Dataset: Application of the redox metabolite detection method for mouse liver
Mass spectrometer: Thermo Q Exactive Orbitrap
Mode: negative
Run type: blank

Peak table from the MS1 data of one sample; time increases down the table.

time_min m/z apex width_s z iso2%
4.66 204.971 1.7e4 6 - -
4.68 111.020 2.9e4 106 - -
4.68 138.941 2.3e4 12 - -
4.68 130.993 2.0e4 6 - -
4.68 295.228 1.7e4 6 - -
4.68 116.035 1.6e4 6 - -
4.70 310.878 1.8e4 8 - -
4.71 153.992 2.1e4 17 - -
4.71 170.082 2.1e4 57 - -
4.71 178.096 1.8e4 12 - -
4.73 137.987 2.3e4 20 - -
4.73 466.988 2.3e4 5 - -
4.73 214.189 1.8e4 11 - -
4.73 109.041 1.8e4 9 - -
4.73 380.863 1.7e4 12 - -
4.73 149.024 1.6e4 30 - -
4.73 86.025 1.6e4 6 - -
4.76 99.009 8.7e4 11 - -
4.76 94.978 3.2e4 8 - -
4.76 114.020 2.5e4 29 - -
4.76 248.080 2.2e4 7 - -
4.76 100.040 2.1e4 15 - -
4.76 126.020 2.0e4 6 - -
4.76 205.026 2.0e4 9 - -
4.76 122.036 1.9e4 39 - -
4.76 162.093 1.8e4 12 - -
4.76 120.045 1.7e4 8 - -
4.76 152.043 1.7e4 17 - -
4.76 136.017 1.6e4 14 - -
4.76 307.265 1.6e4 50 - -
4.78 294.180 4.0e4 51 - -
4.78 94.977 3.1e4 12 - -
4.78 119.050 3.0e4 74 - -
4.78 138.056 2.3e4 21 - -
4.78 161.046 2.2e4 20 - -
4.78 130.095 2.2e4 14 - -
4.78 234.932 1.9e4 12 - -
4.78 162.020 1.8e4 18 - -
4.81 125.900 4.3e4 6 - -
4.81 164.002 3.0e4 20 - -
4.81 220.936 3.0e4 8 - -
4.81 124.040 2.1e4 15 - -
4.81 166.957 1.8e4 8 - -
4.83 172.106 2.6e4 47 - -
4.83 126.092 2.5e4 41 - -
4.83 108.045 2.4e4 15 - -
4.83 381.232 2.0e4 3 - -
4.83 240.871 1.9e4 7 - -
4.83 334.896 1.9e4 11 - -
4.83 165.092 1.8e4 30 - -
4.83 188.093 1.7e4 8 - -
4.83 290.987 1.7e4 5 - -
4.86 149.995 3.7e4 8 - -
4.86 311.296 2.7e4 18 - -
4.86 235.954 2.4e4 9 - -
4.86 132.929 2.2e4 11 - -
4.86 180.030 1.8e4 18 - -
4.86 128.997 1.6e4 11 - -
4.86 439.113 1.6e4 14 - -
4.88 170.997 3.3e4 181 - -
4.88 94.984 3.3e4 6 - -
4.88 206.047 2.8e4 14 - -
4.88 136.974 2.6e4 21 - -
4.88 225.150 2.4e4 14 - -
4.88 514.284 2.2e4 6 - -
4.88 130.993 2.0e4 18 - -
4.88 80.012 1.9e4 35 - -
4.88 197.082 1.9e4 20 - -
4.88 251.096 1.8e4 60 - -
4.88 123.056 1.6e4 14 - -
4.91 103.999 5.1e4 158 - -
4.91 305.213 4.3e4 160 - -
4.91 208.935 3.6e4 15 - -
4.91 180.034 3.2e4 63 - -
4.91 173.046 2.4e4 23 - -
4.91 109.041 2.1e4 8 - -
4.91 167.038 2.0e4 11 - -
4.91 153.056 1.9e4 11 - -
4.91 170.833 1.7e4 8 - -
4.91 148.033 1.7e4 6 - -
4.91 193.108 1.6e4 6 - -
4.91 248.080 1.6e4 6 - -
4.93 221.118 2.9e4 6 - -
4.93 96.970 2.6e4 9 - -
4.93 137.987 2.4e4 36 - -
4.93 167.071 2.1e4 32 - -
4.93 466.988 2.0e4 5 - -
4.96 213.067 1.8e4 6 - -
4.96 395.390 1.6e4 12 - -
4.98 112.040 3.2e4 69 - -
4.98 139.040 2.7e4 18 - -
4.98 236.096 2.4e4 18 - -
4.98 299.044 2.1e4 11 - -
4.98 236.078 2.1e4 21 - -
4.98 168.030 1.9e4 17 - -
4.98 169.992 1.8e4 20 - -
5.01 276.932 5.8e4 208 - -
5.01 144.992 2.6e4 54 - -
5.01 113.989 2.5e4 56 - -
5.01 156.955 2.3e4 23 - -
5.01 138.941 2.3e4 42 - -
5.01 94.977 2.2e4 9 - -
5.01 197.958 2.0e4 11 - -
5.01 213.015 1.8e4 18 - -
5.01 381.374 1.7e4 6 - -
5.03 460.330 3.5e4 18 - -
5.03 197.987 2.9e4 42 - -
5.03 321.211 2.5e4 53 - -
5.03 124.040 2.3e4 12 - -
5.03 155.947 2.0e4 33 - -
5.03 259.955 1.9e4 13 - -
5.03 152.043 1.7e4 14 - -
5.03 206.163 1.7e4 6 - -
5.03 181.025 1.7e4 6 - -
5.06 92.025 2.7e4 122 - -
5.06 123.045 2.3e4 38 - -
5.06 97.029 2.1e4 27 - -
5.06 165.031 1.9e4 9 - -
5.06 240.059 1.7e4 6 - -
5.06 137.097 1.7e4 6 - -
5.06 321.174 1.6e4 3 - -
5.08 298.914 6.6e4 111 - -
5.08 125.900 4.7e4 8 - -
5.08 122.036 2.1e4 6 - -
5.08 158.090 1.9e4 8 - -
5.08 360.888 1.9e4 9 - -
5.08 116.928 1.8e4 9 - -
5.08 90.010 1.8e4 8 - -
5.08 161.046 1.8e4 11 - -
5.08 132.930 1.7e4 6 - -
5.08 336.870 1.6e4 6 - -
5.08 293.143 1.6e4 18 - -
5.11 514.285 7.7e4 5 1 -
5.11 234.932 2.0e4 11 - -
5.11 138.056 1.9e4 11 - -
5.11 180.030 1.6e4 15 - -
5.13 99.009 8.8e4 14 - -
5.13 250.153 3.1e4 8 - -
5.13 149.010 3.0e4 26 - -
5.13 181.087 2.3e4 51 - -
5.13 275.168 1.9e4 11 - -
5.13 269.139 1.7e4 6 - -
5.16 109.041 2.2e4 12 - -
5.16 372.066 2.1e4 5 - -
5.16 126.020 2.0e4 6 - -
5.16 83.050 1.6e4 6 - -
5.19 125.900 3.7e4 8 - -
5.19 183.139 2.6e4 36 - -
5.19 136.974 2.4e4 26 - -
5.19 83.014 2.3e4 48 - -
5.19 197.097 2.1e4 6 - -
5.19 169.992 2.0e4 14 - -
5.19 120.045 1.8e4 35 - -
5.21 121.066 2.3e4 14 - -
5.21 188.093 2.1e4 17 - -
5.21 229.144 2.0e4 6 - -
5.21 165.092 1.9e4 18 - -
5.21 211.145 1.9e4 23 - -
5.21 169.135 1.7e4 11 - -
5.21 429.033 1.6e4 21 - -
5.24 168.050 1.9e4 15 - -
5.26 196.011 5.5e4 216 - -
5.26 94.984 3.4e4 6 - -
5.26 454.318 3.0e4 17 - -
5.26 248.080 2.3e4 5 - -
5.26 249.015 2.2e4 12 - -
5.26 72.970 2.1e4 23 - -
5.26 178.095 1.8e4 26 - -
5.26 313.174 1.7e4 8 - -
5.26 421.227 1.6e4 9 - -
5.28 327.190 2.0e4 6 - -
5.29 294.135 3.1e4 24 - -
5.29 139.015 2.0e4 21 - -
5.29 251.148 1.9e4 8 - -
5.29 179.035 1.7e4 8 - -
5.29 116.929 1.6e4 17 - -
5.31 99.009 9.7e4 11 - -
5.31 514.284 2.8e4 4 - -
5.31 207.139 2.6e4 45 - -
5.31 201.077 2.3e4 101 - -
5.31 485.133 2.1e4 5 - -
5.31 152.044 1.7e4 14 - -
5.31 137.061 1.7e4 9 - -
5.31 139.040 1.7e4 8 - -
5.31 297.280 1.6e4 8 - -
5.31 116.035 1.6e4 18 - -
5.34 127.897 1.7e4 14 - -
5.34 136.017 1.6e4 6 - -
5.34 102.064 1.6e4 9 - -
5.36 109.041 2.2e4 44 - -
5.36 213.015 2.0e4 8 - -
5.36 234.932 1.9e4 6 - -
5.36 292.192 1.9e4 57 - -
5.36 108.046 1.8e4 9 - -
5.36 103.004 1.8e4 17 - -
5.36 108.022 1.8e4 9 - -
5.36 293.143 1.7e4 5 - -
5.39 125.900 4.1e4 17 - -
5.39 191.129 3.6e4 173 - -
5.39 283.256 2.6e4 13 - -
